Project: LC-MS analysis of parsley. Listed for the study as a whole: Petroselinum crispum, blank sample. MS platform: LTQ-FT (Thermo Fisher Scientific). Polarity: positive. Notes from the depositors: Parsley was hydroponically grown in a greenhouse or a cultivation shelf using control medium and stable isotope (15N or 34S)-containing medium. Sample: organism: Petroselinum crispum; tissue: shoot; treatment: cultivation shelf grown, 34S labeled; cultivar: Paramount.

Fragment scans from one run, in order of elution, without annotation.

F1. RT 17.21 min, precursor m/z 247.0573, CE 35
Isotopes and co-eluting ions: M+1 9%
mass = [156.998, 162.987, 171.917, 173.083, 176.953, 183.111, 187.109, 199.046, 200.937, 204.970, 206.078, 219.030, 229.058, 231.929]
i = [4, 6, 4, 5, 5, 4, 7, 4, 28, 7, 4, 4, 100, 27]

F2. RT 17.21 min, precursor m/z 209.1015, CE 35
mass = [144.981, 152.949, 162.851, 165.104, 167.038, 168.005, 177.081, 181.117, 191.014, 193.058]
i = [13, 5, 100, 3, 7, 17, 5, 4, 37, 3]

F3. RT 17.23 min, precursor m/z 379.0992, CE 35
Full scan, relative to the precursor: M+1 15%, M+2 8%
mass = [154.107, 180.090, 181.110, 181.985, 230.948, 245.083, 247.269, 288.922, 307.142, 323.131, 333.227, 335.121, 343.155, 361.035]
i = [15, 15, 73, 32, 25, 36, 18, 27, 15, 20, 30, 23, 14, 100]

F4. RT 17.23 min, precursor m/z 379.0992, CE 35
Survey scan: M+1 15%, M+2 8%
mass = [130.003, 200.942, 219.021, 247.041, 275.023, 291.036, 319.116, 320.822, 336.054, 337.152, 345.033, 363.005, 371.421]
i = [6, 15, 25, 11, 6, 6, 19, 4, 8, 14, 18, 100, 3]

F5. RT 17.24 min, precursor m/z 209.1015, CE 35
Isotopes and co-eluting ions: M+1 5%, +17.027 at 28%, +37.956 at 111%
mass = [145.053, 162.954, 168.058, 177.094, 181.198, 191.008, 200.183]
i = [8, 100, 14, 4, 8, 36, 7]

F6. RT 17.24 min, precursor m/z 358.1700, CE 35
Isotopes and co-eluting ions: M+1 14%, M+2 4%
mass = [114.918, 208.939, 226.064, 258.190, 258.835, 294.188, 295.053, 339.046, 339.874, 340.706]
i = [5, 13, 4, 7, 35, 20, 100, 3, 8, 75]

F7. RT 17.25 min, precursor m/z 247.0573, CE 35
mass = [85.904, 158.998, 170.961, 172.030, 172.886, 187.022, 191.160, 200.976, 203.018, 205.047, 219.160, 228.217, 229.107, 232.116]
i = [4, 5, 4, 10, 7, 7, 4, 49, 7, 7, 9, 18, 100, 25]

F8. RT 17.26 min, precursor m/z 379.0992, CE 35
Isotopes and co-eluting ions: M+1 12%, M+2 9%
mass = [181.018, 182.155, 187.084, 247.014, 276.038, 277.041, 280.791, 288.782, 291.343, 318.976, 333.055, 351.136, 360.090, 361.130]
i = [64, 12, 11, 11, 13, 16, 13, 31, 11, 19, 20, 14, 13, 100]

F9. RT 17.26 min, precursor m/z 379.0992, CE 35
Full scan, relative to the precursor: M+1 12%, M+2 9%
mass = [130.015, 201.045, 212.978, 219.035, 247.058, 260.961, 291.065, 319.117, 345.084, 363.035]
i = [5, 23, 3, 23, 7, 4, 8, 23, 31, 100]

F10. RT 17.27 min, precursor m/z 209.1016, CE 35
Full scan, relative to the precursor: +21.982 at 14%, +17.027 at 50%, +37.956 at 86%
mass = [144.991, 149.050, 152.907, 162.923, 164.903, 168.087, 176.981, 181.104, 191.031, 192.986, 194.129]
i = [9, 5, 7, 100, 3, 10, 6, 11, 32, 5, 4]

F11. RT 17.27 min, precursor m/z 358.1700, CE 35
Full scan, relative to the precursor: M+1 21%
mass = [114.986, 150.097, 178.924, 208.883, 258.038, 258.744, 277.057, 293.676, 294.858, 340.060, 340.686]
i = [5, 3, 3, 12, 8, 23, 3, 6, 100, 22, 48]

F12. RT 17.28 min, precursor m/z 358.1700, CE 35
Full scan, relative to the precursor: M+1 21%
mass = [126.870, 162.896, 180.099, 198.056, 258.870, 276.786, 288.944, 297.039, 306.943, 323.914, 324.863, 341.285, 341.959, 342.859]
i = [3, 5, 9, 3, 6, 4, 18, 5, 10, 4, 100, 5, 6, 72]

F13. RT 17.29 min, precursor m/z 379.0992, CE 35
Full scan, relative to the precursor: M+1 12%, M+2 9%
mass = [180.993, 219.162, 243.062, 245.048, 262.065, 262.964, 272.912, 275.279, 289.159, 290.787, 317.703, 319.033, 360.246, 361.037]
i = [49, 14, 12, 13, 19, 12, 22, 17, 29, 24, 11, 27, 34, 100]

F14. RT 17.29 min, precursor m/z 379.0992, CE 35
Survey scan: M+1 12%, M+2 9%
mass = [130.124, 201.087, 219.029, 247.005, 260.965, 263.078, 275.083, 291.022, 302.159, 319.111, 334.927, 337.129, 345.059, 363.167]
i = [3, 28, 30, 8, 4, 3, 11, 11, 3, 23, 6, 8, 25, 100]

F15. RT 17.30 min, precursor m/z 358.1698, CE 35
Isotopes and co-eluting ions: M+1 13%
mass = [114.994, 208.923, 258.239, 259.002, 294.800, 339.844, 340.689]
i = [5, 12, 12, 23, 100, 14, 69]

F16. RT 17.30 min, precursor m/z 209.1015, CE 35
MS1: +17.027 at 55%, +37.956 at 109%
mass = [145.066, 163.009, 165.122, 166.983, 168.054, 177.071, 181.067, 186.027, 191.113, 193.161]
i = [12, 100, 6, 5, 18, 7, 7, 4, 40, 10]

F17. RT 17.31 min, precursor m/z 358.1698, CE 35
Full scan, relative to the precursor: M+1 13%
mass = [144.994, 162.963, 180.063, 198.162, 255.891, 276.304, 276.993, 288.797, 294.265, 296.011, 324.018, 324.867, 341.667, 342.765]
i = [4, 5, 10, 4, 4, 4, 5, 31, 6, 5, 25, 100, 17, 98]

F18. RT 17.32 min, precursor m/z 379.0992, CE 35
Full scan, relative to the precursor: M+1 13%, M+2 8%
mass = [180.980, 217.145, 263.123, 272.969, 277.094, 288.956, 290.953, 300.834, 307.087, 317.203, 333.219, 334.908, 343.220, 361.048]
i = [41, 23, 22, 23, 26, 39, 35, 23, 34, 33, 32, 20, 22, 100]

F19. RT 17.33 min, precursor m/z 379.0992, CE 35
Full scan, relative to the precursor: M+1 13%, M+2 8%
mass = [201.010, 218.942, 247.216, 274.981, 277.150, 285.242, 290.950, 317.096, 318.999, 335.213, 336.368, 337.128, 344.845, 363.006]
i = [18, 13, 6, 6, 10, 7, 7, 4, 14, 4, 13, 11, 24, 100]

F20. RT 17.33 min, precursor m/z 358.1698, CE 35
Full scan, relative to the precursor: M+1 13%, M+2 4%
mass = [114.942, 208.818, 258.806, 294.245, 295.015, 314.384]
i = [8, 16, 31, 22, 100, 3]

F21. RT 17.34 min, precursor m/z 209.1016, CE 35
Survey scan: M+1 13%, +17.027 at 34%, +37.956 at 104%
mass = [135.000, 145.087, 149.007, 162.931, 165.180, 167.179, 167.921, 173.081, 177.064, 181.169, 191.088]
i = [5, 9, 3, 100, 4, 5, 13, 6, 4, 6, 35]

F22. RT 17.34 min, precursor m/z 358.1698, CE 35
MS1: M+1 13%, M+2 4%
mass = [144.842, 163.072, 180.065, 198.123, 255.963, 288.988, 297.010, 306.718, 323.679, 324.304, 324.930, 341.292, 342.177, 342.874]
i = [4, 4, 7, 6, 5, 17, 6, 18, 4, 4, 100, 17, 14, 63]

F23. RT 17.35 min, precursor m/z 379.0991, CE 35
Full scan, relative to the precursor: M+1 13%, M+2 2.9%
mass = [208.925, 216.938, 229.975, 245.155, 263.077, 280.927, 288.999, 291.089, 298.157, 316.914, 343.007, 347.066, 349.180, 361.016]
i = [20, 19, 21, 31, 19, 17, 60, 36, 37, 23, 17, 24, 24, 100]

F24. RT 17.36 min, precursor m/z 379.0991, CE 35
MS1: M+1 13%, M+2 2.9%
mass = [129.950, 200.976, 218.933, 247.030, 277.107, 290.975, 316.172, 319.142, 321.335, 334.711, 336.979, 345.153, 363.037]
i = [3, 23, 27, 3, 3, 6, 6, 17, 4, 4, 7, 11, 100]

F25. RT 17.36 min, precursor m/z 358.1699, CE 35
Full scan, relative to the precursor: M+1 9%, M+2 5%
mass = [115.003, 178.890, 208.798, 258.204, 258.987, 294.843, 340.063, 340.773]
i = [7, 4, 14, 12, 22, 100, 12, 57]

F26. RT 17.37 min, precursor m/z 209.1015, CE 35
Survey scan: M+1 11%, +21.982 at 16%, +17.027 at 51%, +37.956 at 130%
mass = [145.000, 153.090, 162.871, 163.982, 167.016, 168.026, 177.022, 181.086, 191.108, 193.154]
i = [14, 5, 100, 4, 3, 18, 9, 12, 36, 5]

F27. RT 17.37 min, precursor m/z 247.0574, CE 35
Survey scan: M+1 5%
mass = [145.116, 159.004, 167.035, 171.870, 173.097, 187.099, 201.047, 202.953, 204.919, 210.937, 217.062, 228.161, 229.049, 232.039]
i = [3, 6, 3, 9, 5, 7, 56, 5, 5, 4, 4, 25, 100, 28]

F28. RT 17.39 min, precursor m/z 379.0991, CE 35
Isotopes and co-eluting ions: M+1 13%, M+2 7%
mass = [169.071, 181.173, 231.033, 246.997, 254.947, 276.958, 287.731, 307.363, 317.103, 334.081, 335.243, 360.168, 360.959, 370.224]
i = [16, 42, 54, 23, 25, 16, 15, 24, 13, 29, 26, 46, 100, 17]

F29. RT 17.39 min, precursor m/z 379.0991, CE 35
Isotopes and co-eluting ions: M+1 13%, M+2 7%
mass = [200.969, 218.952, 247.189, 261.107, 291.003, 316.189, 319.220, 333.891, 335.022, 336.115, 337.251, 345.070, 363.083]
i = [26, 22, 4, 4, 9, 4, 18, 4, 9, 11, 8, 25, 100]

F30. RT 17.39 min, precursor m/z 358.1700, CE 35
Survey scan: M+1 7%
mass = [114.931, 150.006, 208.818, 258.153, 258.913, 294.226, 294.901, 339.215, 339.889, 340.751]
i = [7, 4, 15, 13, 31, 12, 100, 5, 9, 67]

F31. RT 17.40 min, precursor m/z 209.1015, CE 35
mass = [144.999, 149.001, 162.862, 167.047, 168.005, 176.978, 181.129, 191.003, 192.962, 193.993, 200.106]
i = [11, 4, 100, 4, 13, 5, 5, 47, 3, 4, 3]

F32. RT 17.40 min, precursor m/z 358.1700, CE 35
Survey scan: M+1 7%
mass = [144.930, 163.031, 180.018, 198.126, 259.984, 271.231, 276.726, 288.853, 296.770, 306.999, 324.020, 324.876, 343.090]
i = [5, 4, 8, 8, 3, 4, 4, 17, 6, 13, 14, 100, 53]

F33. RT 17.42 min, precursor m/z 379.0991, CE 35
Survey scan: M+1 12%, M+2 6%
mass = [181.017, 181.981, 188.966, 246.862, 275.140, 277.179, 279.268, 289.173, 312.069, 313.157, 319.103, 322.194, 333.193, 360.858]
i = [94, 25, 16, 37, 27, 17, 13, 31, 15, 15, 17, 12, 18, 100]

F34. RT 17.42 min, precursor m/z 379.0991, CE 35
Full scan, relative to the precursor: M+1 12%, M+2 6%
mass = [129.991, 200.999, 219.044, 247.027, 265.026, 291.139, 319.067, 321.145, 335.175, 336.108, 336.921, 345.154, 362.215, 363.137]
i = [8, 36, 35, 6, 4, 9, 18, 5, 7, 11, 8, 18, 13, 100]

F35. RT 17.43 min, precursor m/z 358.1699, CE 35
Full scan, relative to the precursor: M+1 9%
mass = [115.000, 208.864, 259.170, 294.895, 340.668]
i = [7, 11, 10, 100, 59]

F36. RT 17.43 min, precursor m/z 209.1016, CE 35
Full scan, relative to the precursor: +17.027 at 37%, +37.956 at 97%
mass = [120.994, 134.992, 144.985, 149.067, 162.978, 167.113, 168.032, 173.004, 177.137, 181.096, 191.096]
i = [3, 4, 11, 6, 100, 5, 17, 5, 7, 9, 30]

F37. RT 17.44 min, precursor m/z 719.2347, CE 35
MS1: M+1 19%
mass = [355.083, 359.117, 377.080, 397.111, 435.311, 436.890, 524.794, 526.916, 539.222, 584.007, 614.626, 619.107, 620.982, 701.129]
i = [14, 27, 82, 33, 15, 100, 25, 36, 69, 25, 17, 61, 48, 15]

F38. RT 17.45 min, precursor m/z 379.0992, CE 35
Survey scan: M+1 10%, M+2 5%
mass = [180.969, 222.948, 245.118, 247.238, 248.730, 277.041, 289.050, 301.156, 306.912, 317.141, 325.271, 333.227, 349.266, 361.147]
i = [37, 17, 15, 14, 20, 20, 19, 16, 10, 33, 12, 31, 15, 100]

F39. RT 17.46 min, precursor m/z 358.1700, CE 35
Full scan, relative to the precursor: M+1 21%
mass = [114.982, 150.022, 178.862, 208.953, 226.092, 257.953, 258.896, 294.319, 294.976, 314.298, 340.287, 341.025]
i = [8, 3, 4, 18, 4, 11, 37, 26, 100, 3, 55, 33]

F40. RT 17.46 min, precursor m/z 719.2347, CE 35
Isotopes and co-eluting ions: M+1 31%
mass = [350.054, 473.420, 481.047, 527.445, 553.337, 599.001, 606.050, 615.343]
i = [100, 54, 65, 23, 98, 39, 48, 41]

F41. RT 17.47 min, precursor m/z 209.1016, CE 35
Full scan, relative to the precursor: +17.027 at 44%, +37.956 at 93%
mass = [144.979, 162.884, 167.134, 167.916, 177.074, 181.129, 191.055]
i = [10, 100, 8, 12, 9, 9, 48]

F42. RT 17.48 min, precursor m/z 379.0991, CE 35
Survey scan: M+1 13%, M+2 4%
mass = [149.124, 180.963, 270.929, 276.760, 288.937, 291.103, 301.067, 330.861, 333.089, 334.175, 342.359, 343.159, 360.025, 361.251]
i = [21, 100, 20, 26, 33, 20, 59, 21, 63, 20, 20, 37, 55, 73]

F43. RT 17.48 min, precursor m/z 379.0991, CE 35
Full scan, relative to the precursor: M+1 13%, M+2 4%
mass = [130.122, 200.956, 219.102, 247.138, 275.048, 276.907, 291.023, 293.216, 314.188, 319.102, 335.099, 336.025, 344.965, 363.005]
i = [5, 33, 35, 6, 7, 5, 13, 5, 4, 31, 9, 8, 16, 100]

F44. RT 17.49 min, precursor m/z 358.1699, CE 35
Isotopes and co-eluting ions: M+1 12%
mass = [114.956, 178.941, 208.813, 226.194, 240.956, 258.025, 258.943, 295.040, 339.662, 340.724]
i = [7, 3, 12, 3, 4, 9, 35, 100, 9, 74]

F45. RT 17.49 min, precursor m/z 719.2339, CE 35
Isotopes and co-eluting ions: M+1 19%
mass = [365.933, 395.333, 435.116, 496.875, 509.964, 511.054, 527.068, 542.905, 553.250, 557.103, 585.062, 615.093]
i = [30, 10, 42, 94, 41, 55, 15, 29, 68, 43, 100, 64]

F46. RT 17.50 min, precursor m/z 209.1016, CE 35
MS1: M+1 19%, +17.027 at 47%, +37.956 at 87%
mass = [145.018, 149.024, 150.829, 162.929, 167.990, 173.066, 177.064, 180.973, 191.079, 193.071]
i = [4, 3, 3, 100, 12, 4, 5, 5, 31, 4]

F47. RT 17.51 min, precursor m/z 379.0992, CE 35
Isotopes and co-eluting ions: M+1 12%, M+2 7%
mass = [180.894, 182.014, 198.918, 216.936, 230.997, 260.828, 263.011, 276.976, 288.775, 317.010, 333.327, 344.071, 361.266, 370.111]
i = [30, 8, 8, 9, 38, 15, 9, 15, 18, 11, 27, 8, 100, 11]

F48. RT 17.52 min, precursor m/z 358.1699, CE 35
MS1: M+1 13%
mass = [114.977, 149.956, 208.880, 257.929, 258.844, 294.814, 340.066, 340.745]
i = [6, 3, 9, 7, 24, 100, 13, 47]

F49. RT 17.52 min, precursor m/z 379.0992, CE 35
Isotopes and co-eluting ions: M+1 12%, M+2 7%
mass = [201.037, 219.088, 247.081, 277.222, 291.057, 318.994, 320.810, 334.869, 337.081, 344.956, 363.024]
i = [22, 20, 5, 6, 10, 20, 3, 9, 8, 9, 100]

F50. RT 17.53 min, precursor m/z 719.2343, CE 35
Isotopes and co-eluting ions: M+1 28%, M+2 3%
mass = [408.917, 437.323, 557.070, 585.235, 614.753, 621.247, 660.969, 669.487]
i = [29, 48, 40, 100, 60, 33, 100, 82]

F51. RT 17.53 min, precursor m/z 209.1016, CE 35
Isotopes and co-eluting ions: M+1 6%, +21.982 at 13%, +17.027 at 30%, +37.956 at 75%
mass = [144.920, 162.958, 167.108, 167.980, 177.037, 181.065, 191.089, 194.042, 199.993]
i = [7, 100, 6, 10, 4, 9, 33, 3, 4]

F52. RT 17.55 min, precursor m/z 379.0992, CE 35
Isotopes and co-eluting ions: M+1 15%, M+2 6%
mass = [169.017, 181.170, 230.740, 245.284, 262.976, 273.117, 274.173, 277.051, 288.238, 289.985, 291.308, 333.351, 348.088, 360.948]
i = [17, 100, 17, 17, 14, 34, 15, 20, 24, 32, 15, 19, 21, 65]

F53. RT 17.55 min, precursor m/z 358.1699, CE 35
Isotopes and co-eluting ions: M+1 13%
mass = [115.013, 208.981, 258.818, 294.944, 339.820, 340.679]
i = [4, 8, 27, 100, 8, 45]

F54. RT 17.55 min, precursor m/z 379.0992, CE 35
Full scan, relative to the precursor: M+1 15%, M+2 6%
mass = [201.059, 219.005, 247.091, 290.802, 292.163, 316.309, 319.129, 321.154, 334.237, 335.148, 337.164, 345.025, 363.148]
i = [28, 38, 9, 7, 6, 7, 14, 8, 3, 6, 4, 20, 100]

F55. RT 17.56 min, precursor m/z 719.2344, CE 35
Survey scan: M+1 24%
mass = [377.744, 379.110, 436.925, 455.139, 477.109, 585.124, 614.174, 701.180]
i = [29, 9, 14, 9, 22, 100, 10, 17]

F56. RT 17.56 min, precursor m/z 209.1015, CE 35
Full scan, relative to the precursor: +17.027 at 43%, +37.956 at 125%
mass = [145.023, 148.983, 153.120, 162.922, 165.043, 167.054, 167.940, 173.145, 177.002, 181.124, 191.128, 193.085]
i = [9, 3, 5, 100, 4, 5, 18, 6, 6, 5, 27, 5]

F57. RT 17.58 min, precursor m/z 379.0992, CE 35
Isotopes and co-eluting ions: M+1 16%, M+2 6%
mass = [181.053, 230.999, 247.044, 274.109, 288.953, 293.192, 316.956, 321.135, 331.216, 333.242, 346.322, 360.136, 361.018, 363.133]
i = [90, 28, 58, 54, 100, 14, 14, 17, 59, 14, 14, 37, 68, 23]

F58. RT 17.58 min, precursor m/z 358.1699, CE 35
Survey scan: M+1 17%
mass = [114.958, 150.073, 208.794, 258.138, 258.789, 294.837, 339.975, 340.676]
i = [5, 4, 11, 6, 26, 100, 12, 54]

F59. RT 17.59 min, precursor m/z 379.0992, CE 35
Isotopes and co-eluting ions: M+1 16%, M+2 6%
mass = [201.029, 219.023, 233.173, 247.142, 275.060, 290.950, 319.236, 320.905, 335.126, 336.279, 344.961, 363.105]
i = [36, 31, 4, 4, 6, 9, 24, 12, 7, 14, 19, 100]

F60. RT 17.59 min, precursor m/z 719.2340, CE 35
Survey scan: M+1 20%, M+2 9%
mass = [377.189, 511.238, 539.172, 543.000, 553.211, 615.067, 636.895, 659.288, 702.543]
i = [70, 58, 29, 27, 24, 23, 47, 43, 100]

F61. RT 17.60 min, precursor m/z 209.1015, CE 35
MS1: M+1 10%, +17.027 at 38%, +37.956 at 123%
mass = [144.974, 148.976, 162.837, 168.031, 177.052, 181.012, 191.043]
i = [9, 4, 100, 16, 7, 9, 34]

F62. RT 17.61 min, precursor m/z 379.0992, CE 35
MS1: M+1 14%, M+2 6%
mass = [181.022, 182.145, 242.944, 246.820, 263.178, 290.984, 301.328, 312.932, 317.259, 319.075, 333.009, 343.220, 359.980, 361.087]
i = [96, 44, 29, 93, 14, 14, 12, 19, 20, 26, 34, 36, 13, 100]

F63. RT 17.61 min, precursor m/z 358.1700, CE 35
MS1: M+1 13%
mass = [114.972, 208.942, 258.247, 258.943, 295.071, 340.402, 341.028]
i = [7, 15, 8, 32, 100, 39, 30]

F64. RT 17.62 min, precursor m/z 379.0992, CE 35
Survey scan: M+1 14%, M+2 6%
mass = [201.011, 218.941, 247.172, 274.994, 290.698, 292.864, 311.201, 313.916, 316.070, 319.227, 335.131, 336.201, 344.960, 363.079]
i = [24, 33, 4, 5, 6, 6, 3, 5, 4, 14, 6, 7, 10, 100]

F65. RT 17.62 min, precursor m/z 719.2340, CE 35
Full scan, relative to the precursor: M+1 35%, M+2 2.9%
mass = [395.299, 396.246, 597.382, 614.908, 620.977, 700.975]
i = [100, 43, 20, 83, 36, 42]

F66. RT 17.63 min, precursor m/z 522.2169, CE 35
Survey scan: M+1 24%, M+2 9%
mass = [165.028, 182.076, 314.031]
i = [18, 100, 5]

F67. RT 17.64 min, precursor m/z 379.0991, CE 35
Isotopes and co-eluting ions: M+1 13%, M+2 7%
mass = [153.096, 182.211, 217.096, 230.891, 247.132, 273.268, 275.260, 288.221, 288.993, 290.891, 312.184, 313.217, 316.952, 333.311]
i = [16, 29, 16, 20, 100, 30, 21, 25, 40, 57, 39, 20, 39, 55]

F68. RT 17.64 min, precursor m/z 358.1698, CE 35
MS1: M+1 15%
mass = [114.973, 149.954, 162.916, 178.789, 208.817, 226.051, 240.949, 259.028, 295.030, 340.005, 340.773]
i = [9, 3, 4, 3, 17, 4, 3, 22, 100, 11, 67]

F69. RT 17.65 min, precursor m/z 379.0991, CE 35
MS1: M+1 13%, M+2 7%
mass = [129.999, 199.228, 200.968, 219.063, 247.124, 290.928, 316.168, 319.032, 335.177, 336.160, 337.179, 344.986, 362.300, 363.019]
i = [6, 5, 38, 47, 15, 12, 4, 22, 11, 12, 14, 25, 5, 100]

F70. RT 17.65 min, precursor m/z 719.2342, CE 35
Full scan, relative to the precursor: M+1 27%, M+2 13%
mass = [376.651, 553.501, 583.080, 639.023, 675.370]
i = [22, 69, 100, 24, 93]

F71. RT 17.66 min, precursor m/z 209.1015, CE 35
mass = [145.018, 149.015, 162.937, 167.097, 168.009, 173.029, 177.124, 181.099, 191.047, 192.947]
i = [12, 8, 100, 8, 13, 6, 6, 6, 27, 6]

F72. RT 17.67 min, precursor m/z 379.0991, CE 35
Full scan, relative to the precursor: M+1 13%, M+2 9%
mass = [180.953, 231.023, 231.854, 245.043, 259.071, 291.209, 292.191, 293.273, 307.128, 319.141, 333.115, 350.865, 358.090, 361.213]
i = [54, 54, 20, 18, 20, 15, 15, 14, 29, 36, 100, 30, 28, 47]

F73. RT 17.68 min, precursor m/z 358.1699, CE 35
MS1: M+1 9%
mass = [114.959, 150.091, 178.878, 208.918, 258.238, 258.936, 294.250, 294.905, 339.907, 340.773]
i = [6, 3, 3, 11, 9, 26, 8, 100, 12, 58]

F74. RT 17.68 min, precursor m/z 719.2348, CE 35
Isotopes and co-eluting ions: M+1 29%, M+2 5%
mass = [389.101, 438.776, 505.533, 530.241, 584.995, 614.784]
i = [12, 100, 63, 30, 48, 17]

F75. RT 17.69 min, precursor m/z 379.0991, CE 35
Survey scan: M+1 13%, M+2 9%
mass = [201.094, 219.043, 246.881, 263.088, 277.122, 291.063, 292.311, 316.043, 319.157, 320.842, 336.277, 337.220, 344.962, 363.053]
i = [31, 39, 7, 4, 4, 8, 8, 4, 19, 8, 6, 6, 19, 100]

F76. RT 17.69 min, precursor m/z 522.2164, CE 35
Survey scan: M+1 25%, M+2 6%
mass = [164.984, 182.074, 313.980]
i = [16, 100, 5]

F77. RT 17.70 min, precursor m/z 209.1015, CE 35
mass = [144.953, 149.062, 162.877, 167.038, 181.059, 191.168]
i = [9, 4, 100, 3, 6, 36]

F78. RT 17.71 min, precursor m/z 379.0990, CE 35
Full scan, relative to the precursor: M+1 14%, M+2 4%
mass = [163.080, 181.090, 231.087, 247.100, 275.186, 288.914, 290.294, 321.155, 332.175, 334.279, 336.061, 343.272, 348.981, 361.355]
i = [18, 100, 26, 64, 23, 60, 20, 32, 41, 22, 24, 24, 18, 35]

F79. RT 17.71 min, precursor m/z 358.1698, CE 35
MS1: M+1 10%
mass = [114.926, 150.055, 208.964, 226.050, 259.024, 294.310, 294.967]
i = [7, 3, 11, 4, 26, 24, 100]

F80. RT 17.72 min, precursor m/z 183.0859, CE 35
mass = [68.952, 111.042, 128.985, 137.016, 141.130, 141.872, 146.969, 164.997, 165.999]
i = [3, 3, 10, 8, 5, 11, 57, 100, 23]

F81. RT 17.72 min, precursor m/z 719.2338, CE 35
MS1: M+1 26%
mass = [297.139, 437.290, 523.663, 587.056, 614.769, 697.122]
i = [18, 80, 25, 80, 49, 100]

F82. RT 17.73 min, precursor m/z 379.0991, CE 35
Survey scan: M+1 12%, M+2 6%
mass = [181.126, 197.999, 231.010, 247.072, 279.124, 288.893, 290.887, 299.162, 305.271, 321.290, 333.103, 341.718, 360.426, 361.302]
i = [26, 21, 24, 54, 44, 20, 56, 32, 19, 34, 100, 24, 29, 90]

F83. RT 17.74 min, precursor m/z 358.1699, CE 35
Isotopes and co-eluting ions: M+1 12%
mass = [114.970, 208.846, 226.100, 257.972, 258.760, 293.752, 294.950, 340.339, 340.980]
i = [5, 10, 4, 5, 31, 4, 100, 46, 19]

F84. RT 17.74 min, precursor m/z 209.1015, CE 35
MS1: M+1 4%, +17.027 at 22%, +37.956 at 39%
mass = [144.985, 153.107, 162.923, 167.146, 167.913, 176.960, 181.091, 191.027]
i = [10, 3, 100, 5, 4, 3, 7, 35]

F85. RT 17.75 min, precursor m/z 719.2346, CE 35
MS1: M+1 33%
mass = [515.326, 526.954, 584.754, 614.878]
i = [50, 67, 100, 51]

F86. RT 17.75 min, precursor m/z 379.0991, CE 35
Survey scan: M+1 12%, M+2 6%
mass = [129.957, 201.045, 219.112, 246.938, 262.767, 264.880, 290.877, 319.213, 335.160, 336.142, 337.011, 345.074, 362.440, 363.186]
i = [8, 53, 43, 15, 9, 4, 22, 15, 6, 13, 4, 23, 20, 100]

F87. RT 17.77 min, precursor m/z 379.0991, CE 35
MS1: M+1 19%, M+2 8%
mass = [181.032, 182.018, 231.033, 242.913, 289.100, 291.011, 332.091, 333.160, 334.257, 335.836, 349.373, 350.903, 358.682, 361.074]
i = [100, 28, 43, 38, 28, 60, 34, 81, 28, 22, 37, 21, 24, 64]

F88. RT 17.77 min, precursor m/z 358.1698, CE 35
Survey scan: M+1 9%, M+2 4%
mass = [114.989, 150.131, 208.990, 258.286, 258.910, 294.839, 340.300, 340.995]
i = [7, 3, 9, 7, 27, 100, 39, 24]

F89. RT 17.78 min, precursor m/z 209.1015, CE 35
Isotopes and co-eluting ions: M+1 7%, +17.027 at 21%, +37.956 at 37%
mass = [144.893, 149.014, 163.019, 167.080, 167.953, 177.059, 181.181, 191.027, 193.027]
i = [12, 6, 100, 5, 5, 4, 9, 38, 3]

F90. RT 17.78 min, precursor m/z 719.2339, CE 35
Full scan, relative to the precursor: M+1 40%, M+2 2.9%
mass = [464.671, 520.957, 542.529, 557.196, 585.331, 615.421, 672.908, 701.678]
i = [100, 36, 75, 46, 72, 51, 98, 58]

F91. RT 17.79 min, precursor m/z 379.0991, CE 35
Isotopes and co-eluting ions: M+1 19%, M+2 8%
mass = [200.995, 219.086, 247.080, 277.303, 281.078, 291.113, 293.031, 301.125, 334.179, 335.315, 336.221, 337.144, 345.100, 363.045]
i = [33, 27, 9, 7, 6, 5, 10, 8, 5, 15, 7, 5, 22, 100]
